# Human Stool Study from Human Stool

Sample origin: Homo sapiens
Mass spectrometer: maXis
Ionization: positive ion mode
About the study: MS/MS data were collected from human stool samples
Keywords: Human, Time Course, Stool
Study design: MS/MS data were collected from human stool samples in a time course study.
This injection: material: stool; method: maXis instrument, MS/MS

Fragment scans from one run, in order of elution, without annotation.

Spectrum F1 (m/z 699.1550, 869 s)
strong (>30%): 679.4423 621.4183 563.3860 554.3581 525.8568 525.3514 505.3370 496.3238 467.8168 467.3030 447.2852 438.7853 438.2856 409.7659 409.2656 389.2524 380.2452 313.1983 233.1698 175.1336
medium (5-30%): 503.3246 487.3323 466.8088 466.2859 448.2935 371.2422 351.2244 157.1210

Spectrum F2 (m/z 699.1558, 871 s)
strong (>30%): 554.8693 497.3318 496.8290 496.3300 467.8040 467.3054 447.2940 438.7904 438.2896 409.7627 409.2634 389.2506 380.2461 175.1313 117.0891
medium (5-30%): 621.4067 612.9299 561.3679 554.3736 525.8452 525.3374 505.3391 487.3285 445.2694 410.2673 351.2216 186.1251 157.1009

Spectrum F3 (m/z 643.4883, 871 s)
strong (>30%): 643.4878
medium (5-30%): 641.4932 641.4755 640.4838 640.1082 622.4689 603.5758 462.4253 448.2924 384.2191 376.1730 372.2355 357.1473 323.2575 318.2325 315.1938 275.1119 274.1763 269.1343 195.1298 175.1275 158.9600 133.0851
weak (<5%): 641.6329 612.4127 574.1497 565.8212 259.2131

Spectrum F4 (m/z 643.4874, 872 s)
strong (>30%): 643.4874
medium (5-30%): 641.4722 640.3911 628.5090 574.7261 551.3566 478.1586 475.2855 437.2089 417.2671 390.1642 369.1509 363.2399 363.1300 357.2187 349.2401 348.2443 342.2132 322.1914 314.1360 312.2997 272.2411 245.1052 245.0772 226.9416 216.1113 147.9986 145.8110

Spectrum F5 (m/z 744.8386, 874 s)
strong (>30%): 726.1569 725.8366 700.4809 563.3602 469.2655 467.3112 380.2370 351.2217 313.2171 179.0727
medium (5-30%): 742.1581 741.3240 741.1934 737.4965 726.5035 725.5729 725.4857 664.3930 584.3921 498.2981 469.7829 408.1329 332.1648 310.1710 304.1790 217.1154 186.1219 117.0903

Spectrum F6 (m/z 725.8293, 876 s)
strong (>30%): 725.8295
medium (5-30%): 438.2819
weak (<5%): 706.1693 679.4631 622.4216 621.4195 583.3900 563.3751 554.3724 525.8497 525.3465 505.3325 496.8326 467.8132 467.3058 447.2916 438.7816 409.7683 409.2625 380.2438 371.2347 351.2234 342.2231 331.2060 322.1967 186.1182 157.1227 157.1018

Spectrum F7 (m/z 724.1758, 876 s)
strong (>30%): 680.4653 679.4589 621.4119 563.3742 554.3639 525.8473 525.3518 505.3342 496.8294 496.3273 467.8090 467.3085 447.2903 438.7878 438.2907 429.7879 409.2672 389.2486 380.7451 380.2451 351.2223 342.2108 233.1716 186.1187 157.1011
medium (5-30%): 448.2955 409.7693 371.2369

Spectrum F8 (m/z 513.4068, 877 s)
strong (>30%): 513.4083
medium (5-30%): 511.5106 511.2479 470.0559 469.3580 449.0919 419.1812 413.2241 410.1307 390.2737 374.1820 343.2652 343.2100 303.1638 303.0599 264.2745 259.1040 256.2610 255.0528 252.2547 238.8959 216.0672 181.9446 160.9963 139.0340 136.0873 107.0540 101.0710

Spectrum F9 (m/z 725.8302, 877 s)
strong (>30%): 725.8271
medium (5-30%): 438.2835 380.2450
weak (<5%): 680.4460 679.4592 621.4146 583.3809 554.3737 525.8440 525.3514 506.3254 505.3303 496.3380 468.3179 467.8044 467.3069 447.2924 439.2871 438.7910 409.2635 389.2520 322.2016 313.1962 233.1731 186.1203 175.1319 157.1031 117.0915

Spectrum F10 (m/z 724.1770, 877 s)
strong (>30%): 679.4576 621.4211 612.4155 583.4003 563.3759 554.3652 525.8448 525.3453 505.3318 496.3275 468.3145 467.8117 467.3085 447.2920 439.2780 438.7904 438.2829 409.7657 409.2668 389.2504 380.2459 371.2357 331.2054 313.1961 247.8298 233.1719 186.1223 175.1310

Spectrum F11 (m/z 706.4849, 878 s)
strong (>30%): 706.4800
medium (5-30%): 700.6370 679.4523 621.4158 564.3854 525.3376 506.3334 505.3302 496.3371 468.2783 467.8091 467.3043 447.2899 438.7898 438.2838 429.2853 409.2643 389.2502 380.2349 367.2743 351.2304 350.2130 313.1914 302.2166 244.1763
weak (<5%): 612.4322 430.2731 233.1673

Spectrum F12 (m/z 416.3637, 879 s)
strong (>30%): 416.3635 151.0750
medium (5-30%): 192.1095 191.1055 177.0898 152.0803 150.0665
weak (<5%): 373.3064 219.1390 205.1182 178.0928 165.0895 164.0823 163.1098 163.0747 138.0664 137.0595 123.0804 122.0726 121.0636

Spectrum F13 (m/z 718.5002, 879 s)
strong (>30%): 563.3809 525.8468 525.3588 496.8252 496.3343 467.8077 467.3084 447.2949 438.7876 438.2873 409.7693 409.2633 389.2523 380.2504 371.2453 351.2165 273.1882 233.1727 175.1310 157.1168 157.1048 117.0917
medium (5-30%): 679.4582 621.4086 526.3485 505.3411 313.1923 197.1055

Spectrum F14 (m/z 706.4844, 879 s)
strong (>30%): 706.4835
medium (5-30%): 704.5311 704.4443 702.0905 700.4429 700.3324 679.4716 671.4574 621.4301 575.4130 563.3782 555.3877 525.3563 496.3396 467.3194 466.3021 458.7825 439.2941 438.2827 437.2467 409.7754 389.2603 371.2456 313.2069 289.1945 247.8234 195.1555 108.0851

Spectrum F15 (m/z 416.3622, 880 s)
strong (>30%): 151.0738
medium (5-30%): 416.3593 191.1063 177.0914 164.0805 163.0700 152.0798 150.0658 123.0787
weak (<5%): 414.3789 327.3994 205.1230 199.0852 192.1119 178.0989 165.0895 159.0098 158.0688 152.1230 139.0714 137.0535 135.0807 124.0837 122.0748 111.0459 107.0819 107.0477 95.0835

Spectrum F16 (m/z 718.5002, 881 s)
strong (>30%): 679.4445 525.3454 505.3277 496.8359 496.3289 467.3061 447.2882 438.7876 438.2834 409.7631 409.2615 389.2480 380.7475 380.2415 371.2443 351.2177 215.1453 186.1235 175.1317 117.0911
medium (5-30%): 583.3875 582.3848 555.3749 554.3746 496.8302 467.8080 313.1987 233.1710

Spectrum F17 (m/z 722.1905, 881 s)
strong (>30%): 679.4603 621.4145 583.3917 563.3738 554.3691 525.8500 525.3502 505.3336 496.8296 496.3284 467.8028 467.3078 447.2919 438.7899 438.2857 429.2789 409.7624 409.2635 389.2494 380.7411 380.2447 351.2238 313.1983 233.1752 186.1205 175.1326 157.1016 117.0893

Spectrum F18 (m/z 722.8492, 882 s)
strong (>30%): 680.4592 679.4487 622.4194 621.4198 583.3883 563.3727 554.3734 526.3535 525.8411 525.3464 505.3269 496.8319 496.3284 467.8094 467.3064 447.2914 438.7886 438.2874 409.7647 409.2634 389.2474 380.7473 380.2413 322.2088 313.1987 186.1234 175.1298 117.0910

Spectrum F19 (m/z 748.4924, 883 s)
strong (>30%): 746.8313 746.4955 746.1565 726.4929 726.1675 725.8267 725.4865
medium (5-30%): 745.7988 736.1784 727.4955 727.1522 726.8075 726.3847 725.2333 714.4288 706.3812 700.8397 700.1400 629.4141 583.4632 527.7987 496.3358 482.1641 438.8105 426.2315 339.9323 286.8588 232.1144

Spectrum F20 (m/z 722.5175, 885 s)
strong (>30%): 680.4590 679.4560 621.4110 563.3713 554.3698 525.8438 525.3493 505.3355 496.8320 496.3317 467.8120 467.3059 448.2960 447.2898 438.7841 438.2870 409.7648 409.2644 389.2455 380.2406 371.2388 331.2102 273.1831 186.1246 175.1306 117.0916
medium (5-30%): 583.3795 554.8697

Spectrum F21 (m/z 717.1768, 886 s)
strong (>30%): 621.4176 554.3726 525.3488 505.3323 496.8249 496.3242 467.8081 467.3047 448.2944 447.2895 438.7841 438.2855 429.2804 409.7641 409.2661 389.2483 380.2415 371.2401 351.7308 351.2239 313.1949 215.1470 186.1220 175.1315 157.1047 117.0915
medium (5-30%): 563.3802 255.1599

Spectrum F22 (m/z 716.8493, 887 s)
strong (>30%): 583.3958 554.3712 526.3396 525.8576 525.3448 505.3284 497.3263 496.8319 496.3283 467.8112 467.3069 447.2924 438.7917 438.2859 429.2798 409.7631 409.2654 389.2469 380.7497 380.2453 351.7285 351.2213 313.1968 233.1708 186.1215 175.1316 157.1201 157.1044

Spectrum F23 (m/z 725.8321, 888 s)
strong (>30%): 725.8299
weak (<5%): 679.4609 621.4174 563.3796 554.8685 554.3682 525.8544 525.3510 505.3345 496.8321 496.3294 467.8111 467.3066 448.2908 447.2903 438.7828 438.2844 429.2893 409.7640 409.2665 389.2491 380.2457 371.2378 351.2250 228.8074 186.1215 175.1337 117.0917

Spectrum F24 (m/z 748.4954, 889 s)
strong (>30%): 726.8256 726.5018 726.1685 725.8183 725.5013
medium (5-30%): 746.8254 746.5013 746.1616 746.1263 745.6233 732.8043 728.3450 726.9562 725.9695 725.5833 722.2423 721.3185 592.8857 496.8239 490.8870 439.8778 426.7245 402.7463 380.7365 232.1004 204.0981 181.0455 137.1052

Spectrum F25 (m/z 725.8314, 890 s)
strong (>30%): 725.8326
weak (<5%): 679.4542 621.4255 583.8929 583.3933 563.3751 554.3727 525.8476 525.3491 505.3285 503.3209 496.8304 496.3296 467.8048 467.3098 447.2885 438.7892 438.2839 409.7665 409.2650 389.2493 380.7466 380.2426 313.1956 302.2064 233.1714 175.1299 117.0901

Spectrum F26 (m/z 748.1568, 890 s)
strong (>30%): 726.5076 726.1600 725.8271 725.4900
medium (5-30%): 746.4852 746.1425 745.5326 730.8252 729.2784 727.4885 726.8246 726.7162 726.3522 726.2964 725.6195 725.3428 721.4089 720.2085 615.3831 590.3231 542.3256 496.8459 455.2343 453.2432 438.2806 262.0823 215.7844 203.1025

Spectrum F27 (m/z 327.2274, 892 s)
strong (>30%): 327.2296
medium (5-30%): 325.2145 299.2283 297.3127 283.3125 283.1419 271.2125 261.0664 257.1405 256.2678 243.8808 238.8683 234.9526 234.1702 233.8933 230.8905 228.0331 220.8595 219.8916 194.0500 191.0271 186.0109 184.1693 183.0811 158.9702 158.1467 148.0882 115.9648

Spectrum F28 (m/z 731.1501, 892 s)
strong (>30%): 728.0089 727.4970 727.1537 726.4950 713.3970 710.8289 707.4200 706.4899 655.3593 621.4086 525.3561 519.7309 505.3431 487.8351 483.2842 469.7725 445.2467 429.3192 351.2169 305.0883 289.0998 249.0620 241.1197 203.0968 193.0324 191.0216 175.1336 99.0858

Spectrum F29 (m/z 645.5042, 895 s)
strong (>30%): 645.5021
medium (5-30%): 643.7424 643.4986 643.4089 643.3555 642.5690 642.3310 642.2252 639.4225 627.4809 626.3561 578.5084 563.3681 554.5613 511.2714 459.0958 453.4487 425.5162 373.0517 350.2380 349.2375 348.2803 344.8832 343.2204 337.2149 332.0226 273.1233 168.0297

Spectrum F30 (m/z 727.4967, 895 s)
strong (>30%): 725.8294 725.4945
weak (<5%): 725.9390 725.6634 525.3435 496.8359 467.3068 438.2841

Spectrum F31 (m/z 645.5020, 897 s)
strong (>30%): 645.5024
medium (5-30%): 643.8345 643.5114 643.4612 643.2395 633.9419 610.3135 608.4244 591.5009 580.5039 578.5090 555.9490 542.2366 537.2123 474.1850 375.2325 374.2244 363.2357 350.2301 349.2276 347.2098 333.2451 328.2419 287.1559 281.0149 248.1423 200.9746 113.0781

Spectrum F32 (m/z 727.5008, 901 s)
strong (>30%): 725.8298 725.4951
weak (<5%): 725.6155 409.2649 389.2497

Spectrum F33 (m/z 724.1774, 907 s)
strong (>30%): 679.4533 621.4107 612.9000 612.4151 563.3778 554.8724 525.3417 505.3335 497.3260 496.8298 496.3295 467.8035 467.3044 447.2907 438.7858 438.2839 429.2816 409.2641 389.2545 380.7520 380.2470 371.2359 351.2296 313.1958 215.1429 186.1240 175.1318 157.1027

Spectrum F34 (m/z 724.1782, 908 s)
strong (>30%): 679.4573 621.4215 583.4023 563.3795 554.3624 525.8483 525.3430 505.3280 497.3295 496.8196 496.3243 467.8152 467.3055 447.2879 438.7828 438.2827 409.2680 400.7637 389.2487 380.2492 273.1857 233.1753 186.1209 117.0904
medium (5-30%): 409.7689 351.7369 215.1470 157.0999

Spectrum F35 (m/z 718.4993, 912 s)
strong (>30%): 679.4710 583.3851 554.3776 525.8577 525.3439 496.3278 467.7999 467.3077 447.2922 438.7838 438.2917 409.7787 409.2648 380.2390 351.2225 331.2133 186.1207 175.1309 157.1017
medium (5-30%): 679.4340 582.3741 554.8770 505.3389 497.3278 495.3144 371.2359 233.1696 117.0917

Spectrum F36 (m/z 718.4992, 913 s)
strong (>30%): 669.4442 525.8553 525.3529 505.3196 496.8315 496.3311 495.3152 467.8148 467.3065 448.2921 447.2865 438.7798 438.2934 437.2701 429.2772 409.7664 409.2631 389.2472 380.2411 371.2286 313.1984 244.1605 233.1788 215.1427 186.1206 175.1315 157.1053 117.0899

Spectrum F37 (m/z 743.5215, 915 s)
strong (>30%): 741.1505 740.8458 739.3317 737.4993 726.1654 725.8450 725.4795 720.6588 690.4463 679.4552 675.4856 603.3895 525.8493 505.3222 496.3233 466.2702 438.2873 429.2779 426.1725 409.2734 400.2552 380.2408 331.1937 265.1698 215.1387 206.1355 157.1074 85.0698

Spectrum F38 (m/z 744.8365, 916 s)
strong (>30%): 744.8383
medium (5-30%): 737.4925 736.5074 726.1875 725.8358 725.5017 699.9831 681.4789 680.4426 679.4542 621.4100 554.9684 506.3534 505.3281 467.3054 448.3005 447.2808 438.7917 409.2658 380.7502 371.2445 350.7291 291.2111 234.1078 228.8192 197.1144 186.1403 186.1169

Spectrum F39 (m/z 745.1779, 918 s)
strong (>30%): 745.1744
medium (5-30%): 726.1558 725.8331 725.7947 725.4891 679.4730 525.3431 496.3230 467.3004 447.2871 438.7923 438.2927 409.2604 389.2515
weak (<5%): 738.4867 727.2205 622.4390 563.3648 554.4486 554.3775 505.3289 503.3226 437.7686 409.7676 380.2404 332.1963 313.6911

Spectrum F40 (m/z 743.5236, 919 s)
strong (>30%): 737.5125 496.3259 467.8147 467.3118 447.2794 438.7879 409.7612 409.2645 157.1053
medium (5-30%): 738.4915 726.8024 679.4473 670.4863 641.4167 621.4263 612.4128 583.4047 561.3456 554.8744 525.3489 438.2898 380.2531 355.8849 331.1991 233.1670 175.1306

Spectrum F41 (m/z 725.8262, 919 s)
strong (>30%): 725.8269
medium (5-30%): 467.3029 438.2795
weak (<5%): 721.6082 681.0841 679.4633 622.4195 612.4060 574.3793 525.8236 516.3325 505.3278 496.8309 487.3228 448.2984 447.2894 429.2724 389.2599 380.2410 371.2446 342.2314 331.2273 331.1960 313.1964 273.1657 248.1644 175.1273 157.1034

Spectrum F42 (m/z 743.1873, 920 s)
strong (>30%): 739.8607 679.4596 676.3354 621.4245 612.4101 574.9144 554.3532 525.8483 525.3446 524.8571 505.3272 497.3313 496.8308 496.3279 467.8002 467.3098 447.2938 438.7874 438.2803 409.2646 390.2430 389.2532 331.2090 302.7062 248.1602 175.1365 157.1202 117.0929

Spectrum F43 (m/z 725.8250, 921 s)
strong (>30%): 725.8246
medium (5-30%): 554.3716 496.3333 467.3058 438.2854
weak (<5%): 724.2679 723.2053 720.0280 680.4685 679.4579 563.3820 554.8792 554.8513 525.3323 517.3383 505.3279 497.4060 467.8100 447.2870 429.2762 409.2559 400.2637 331.1995 186.1202 157.1210 137.1145 117.0907

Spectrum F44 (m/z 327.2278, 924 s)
strong (>30%): 327.2243
medium (5-30%): 284.2888 263.9796 262.9117 262.8795 252.0992 251.1302 234.8995 233.8999 230.8614 220.8819 217.8936 215.8854 213.8749 211.8883 210.8768 204.8672 204.0543 199.8904 196.8919 194.8667 191.1030 187.2346 177.1157 161.0512 158.9593 153.1171 151.1386

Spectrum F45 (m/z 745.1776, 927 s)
strong (>30%): 745.1744
medium (5-30%): 409.2657
weak (<5%): 743.5430 726.1597 680.4620 679.4506 612.4533 563.3623 555.3601 554.3752 525.3447 497.8297 496.8262 496.3244 467.3064 466.3080 448.2924 447.2897 438.7844 438.2874 389.2462 380.7451 371.2407 351.2236 186.1205 175.1331 157.1190 157.0965

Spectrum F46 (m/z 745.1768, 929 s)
strong (>30%): 745.1754
medium (5-30%): 438.2841
weak (<5%): 737.5081 737.4880 679.4451 612.8887 583.8821 554.8795 526.3649 525.8495 525.3477 505.3316 496.8351 496.3294 467.8187 467.3097 447.2855 438.7876 437.2811 429.2903 409.7553 409.2581 380.2480 351.2234 331.2105 302.2083 186.1255 157.1008

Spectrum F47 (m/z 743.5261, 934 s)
strong (>30%): 737.4916 583.3998 563.3743 554.8697 554.3737 525.3438 496.8279 496.3271 467.3078 447.2932 438.7907 438.2863 409.2628 380.7399 380.2489 371.2381 351.2279 342.2194 186.1193 175.1286 157.1022
medium (5-30%): 621.4095 612.4020 467.8073 389.2430 331.2079 313.1951 215.1399

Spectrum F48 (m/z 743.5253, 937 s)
strong (>30%): 679.4567 621.4138 584.4003 583.3894 563.3782 554.3713 525.3504 505.3259 496.8294 496.3294 467.3080 447.2872 438.7879 438.2829 409.7681 409.2620 389.2454 380.2425 371.2336 351.2217 233.1701 215.1457 186.1202 175.1338
medium (5-30%): 467.8138 390.2550 380.7408 157.1025

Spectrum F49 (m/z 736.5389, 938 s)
strong (>30%): 583.3970 554.8687 554.3593 525.3534 467.8058 467.3112 447.2856 438.7820 438.2864 409.2659 380.7476 380.2408 351.2188 215.1460 186.1217 157.0989
medium (5-30%): 583.8818 563.3729 496.8346 496.3264 466.2916 409.7640 408.2673 389.2433 371.2455 313.1966 233.1776 117.0894

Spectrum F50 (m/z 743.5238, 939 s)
strong (>30%): 738.5081 737.5029 679.4500 621.4097 583.3878 554.8669 554.3677 525.8564 525.3486 505.3355 496.8342 496.3216 467.8056 467.3073 447.2940 438.7941 438.2881 409.7655 409.2641 389.2491 380.7460 380.2420 371.2369 351.2198 233.1740 215.1440 186.1263 157.1004

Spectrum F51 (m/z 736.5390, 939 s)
strong (>30%): 612.4224 525.8532 525.3347 496.8270 496.3294 467.3039 447.2968 438.7856 438.2856 409.7668 409.2637 389.2575 380.7491 380.2430 371.2403 331.2072 313.1961 186.1266 175.1309
medium (5-30%): 574.3701 563.3802 554.8739 495.3311 379.7458 350.2131 342.2381 233.1754 157.1031
